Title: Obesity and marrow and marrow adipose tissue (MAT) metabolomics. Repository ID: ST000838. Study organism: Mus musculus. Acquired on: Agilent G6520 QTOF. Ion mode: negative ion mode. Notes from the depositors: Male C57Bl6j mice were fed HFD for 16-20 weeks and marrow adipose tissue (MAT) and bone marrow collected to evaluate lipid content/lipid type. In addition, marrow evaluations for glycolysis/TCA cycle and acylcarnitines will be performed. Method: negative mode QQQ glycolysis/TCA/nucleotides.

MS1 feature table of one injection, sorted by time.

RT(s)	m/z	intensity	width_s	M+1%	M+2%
99	831.388	8.6e2	12	-	-
100	521.250	1.0e3	6	-	-
100	201.804	9.6e2	18	-	-
100	716.353	9.5e2	4	-	-
101	253.023	1.6e3	6	-	-
101	475.256	1.6e3	9	-	-
101	447.242	1.4e3	5	-	-
101	169.836	1.4e3	15	-	-
101	680.348	1.3e3	8	-	-
101	512.268	1.2e3	6	-	-
101	560.299	1.2e3	5	-	-
101	756.378	1.1e3	19	-	-
101	646.331	1.0e3	5	-	-
101	420.217	9.9e2	11	-	-
101	819.377	9.8e2	9	-	-
101	435.178	9.4e2	5	-	-
101	736.365	9.3e2	14	-	-
101	712.336	8.9e2	6	-	-
101	710.350	8.6e2	29	-	-
101	648.332	8.1e2	5	-	-
101	535.278	7.7e2	9	-	-
101	792.373	7.7e2	14	-	-
102	525.253	1.6e3	5	-	-
102	700.355	1.5e3	12	-	-
102	433.182	1.5e3	5	-	-
102	468.243	1.5e3	11	-	-
102	343.110	1.5e3	7	-	-
102	754.381	1.4e3	14	-	-
102	561.292	1.3e3	5	-	-
102	638.336	1.1e3	7	-	-
102	781.394	9.7e2	5	-	-
102	606.332	9.6e2	7	-	-
102	684.342	9.3e2	9	-	-
102	574.308	9.1e2	6	-	-
102	444.977	8.8e2	13	-	-
102	334.132	8.6e2	4	-	-
102	538.963	8.4e2	5	-	-
102	377.183	7.9e2	5	-	-
103	318.069	1.7e3	9	-	-
103	358.160	1.7e3	13	-	-
103	380.980	1.6e3	8	-	-
103	330.981	1.5e3	9	-	-
103	263.059	1.4e3	29	-	-
103	290.075	1.3e3	12	-	-
103	330.090	1.3e3	12	-	-
103	662.358	1.3e3	13	-	-
103	332.121	1.3e3	6	-	-
103	306.064	1.2e3	10	-	-
103	212.930	1.2e3	6	-	-
103	251.034	1.1e3	6	-	-
103	416.268	1.1e3	4	-	-
103	119.019	1.0e3	7	-	-
103	167.838	8.8e2	14	-	-
103	247.184	8.7e2	9	-	-
103	550.252	8.2e2	9	-	-
103	268.087	8.0e2	7	-	-
104	498.250	1.7e3	8	-	-
104	401.203	1.4e3	7	-	-
104	280.987	1.1e3	20	-	-
104	730.365	1.1e3	11	-	-
104	590.310	9.3e2	7	-	-
104	422.119	9.1e2	4	-	-
104	92.930	8.4e2	6	-	-
104	770.388	7.9e2	13	-	-
105	250.985	1.7e3	11	-	-
105	518.278	1.6e3	12	-	-
105	391.126	1.5e3	9	-	-
105	212.934	1.4e3	11	-	-
105	672.335	1.3e3	12	-	-
105	174.842	1.2e3	20	-	-
105	177.041	1.2e3	13	-	-
105	556.307	1.1e3	6	-	-
105	315.119	1.1e3	11	-	-
105	275.110	1.1e3	9	-	-
105	386.154	1.1e3	6	-	-
105	751.365	9.0e2	10	-	-
105	708.365	8.7e2	9	-	-
105	171.834	8.7e2	10	-	-
105	742.372	8.1e2	16	-	-
106	723.365	1.6e3	13	-	-
106	705.344	1.5e3	6	-	-
106	797.388	1.3e3	20	-	-
106	799.395	1.2e3	12	-	-
106	737.362	1.1e3	12	73	-
106	524.246	8.6e2	13	-	-
107	565.273	1.6e3	10	53	-
107	172.843	1.5e3	16	-	-
107	703.342	1.4e3	10	-	-
107	512.257	1.3e3	5	-	-
107	682.334	1.2e3	10	-	-
107	775.359	1.1e3	8	-	-
107	795.386	1.1e3	19	-	-
107	666.333	1.1e3	21	-	-
107	712.343	1.1e3	8	-	-
107	871.420	1.0e3	13	-	-
107	793.372	9.4e2	8	-	-
107	873.415	9.1e2	11	-	-
107	668.323	9.0e2	11	-	-
107	746.354	8.0e2	8	-	-
107	887.432	7.5e2	14	-	-
108	679.357	1.5e3	10	-	-
108	563.280	1.5e3	5	-	-
108	649.314	1.5e3	6	-	-
108	195.036	1.4e3	14	-	-
108	813.391	1.4e3	15	-	-
108	549.264	1.3e3	12	-	-
108	288.972	1.2e3	7	-	-
108	198.958	1.2e3	12	-	-
108	654.318	1.1e3	25	-	-
108	690.353	1.1e3	10	-	-
108	779.368	1.0e3	6	-	-
108	849.402	9.9e2	29	-	-
108	732.364	9.6e2	11	-	-
108	825.388	8.2e2	6	-	-
108	225.047	7.8e2	5	-	-
109	407.281	1.7e3	19	-	-
109	622.317	1.4e3	8	-	-
109	309.103	1.3e3	20	-	-
109	173.960	1.1e3	13	-	-
109	684.325	1.1e3	7	-	-
109	676.337	1.1e3	6	-	-
109	364.894	1.0e3	6	-	-
109	630.301	9.4e2	16	-	-
109	310.904	8.9e2	9	-	-
111	766.356	8.8e2	34	-	-
112	375.181	1.5e3	9	-	-
112	638.326	1.2e3	18	-	-
112	440.187	1.1e3	20	-	-
112	351.128	1.1e3	7	-	-
112	476.263	1.0e3	8	-	-
112	534.254	7.8e2	10	-	-
113	459.309	1.4e3	6	-	-
113	246.944	1.3e3	15	-	-
113	779.377	1.3e3	7	-	-
113	806.381	8.2e2	11	-	-
114	676.315	1.5e3	23	-	-
114	707.341	1.5e3	7	-	-
114	801.384	1.4e3	23	53	-
114	442.187	1.3e3	16	-	-
114	863.414	1.2e3	23	-	-
114	903.433	1.1e3	30	-	-
114	428.179	1.1e3	17	-	-
114	630.288	1.1e3	34	-	-
114	809.406	1.1e3	10	-	-
114	919.437	1.0e3	9	-	-
114	538.259	9.9e2	23	-	-
114	648.298	9.2e2	8	-	-
114	851.399	7.7e2	11	-	-
115	807.379	1.6e3	14	-	-
115	574.255	1.6e3	10	-	-
115	777.366	1.3e3	19	-	-
115	570.264	1.3e3	23	-	-
115	817.387	1.3e3	15	-	-
115	823.393	1.2e3	19	-	-
115	640.315	1.2e3	26	-	-
115	224.951	1.2e3	10	-	-
115	325.176	1.2e3	9	-	-
115	636.331	1.1e3	7	-	-
115	793.378	1.1e3	20	-	-
115	833.395	1.0e3	24	-	-
115	608.313	1.0e3	16	-	-
115	879.423	8.8e2	18	-	-
115	891.422	8.2e2	11	-	-
115	837.405	7.8e2	11	-	-
115	865.407	7.7e2	10	-	-
116	819.384	1.6e3	21	-	-
116	632.295	1.4e3	16	-	-
116	847.404	1.4e3	25	-	-
116	721.351	1.4e3	16	-	-
116	454.203	1.3e3	6	-	-
116	829.404	1.3e3	35	-	-
116	861.409	1.3e3	20	-	-
116	448.228	1.2e3	10	-	-
116	512.246	1.2e3	25	-	-
116	811.399	1.2e3	23	-	-
116	839.401	1.1e3	33	-	-
116	596.288	1.0e3	19	-	-
116	580.292	9.9e2	22	-	-
116	835.403	9.9e2	8	-	-
116	606.319	9.3e2	8	-	-
116	825.405	9.1e2	9	-	-
116	750.356	9.0e2	25	-	-
116	434.222	8.7e2	10	-	-
116	694.334	8.3e2	16	-	-
116	877.413	8.1e2	13	-	-
117	803.380	1.7e3	24	-	-
117	494.244	1.6e3	14	-	-
117	299.157	1.6e3	8	-	-
117	735.354	1.6e3	19	-	-
117	813.397	1.4e3	18	-	-
117	783.380	1.4e3	31	-	-
117	116.912	1.3e3	9	-	-
117	831.398	1.3e3	30	-	-
117	118.906	1.3e3	15	-	-
117	843.409	1.3e3	20	-	-
117	690.326	1.2e3	23	-	-
117	129.058	1.1e3	10	-	-
117	875.417	1.1e3	27	-	-
117	659.542	9.8e2	10	-	-
117	241.219	9.0e2	9	-	-
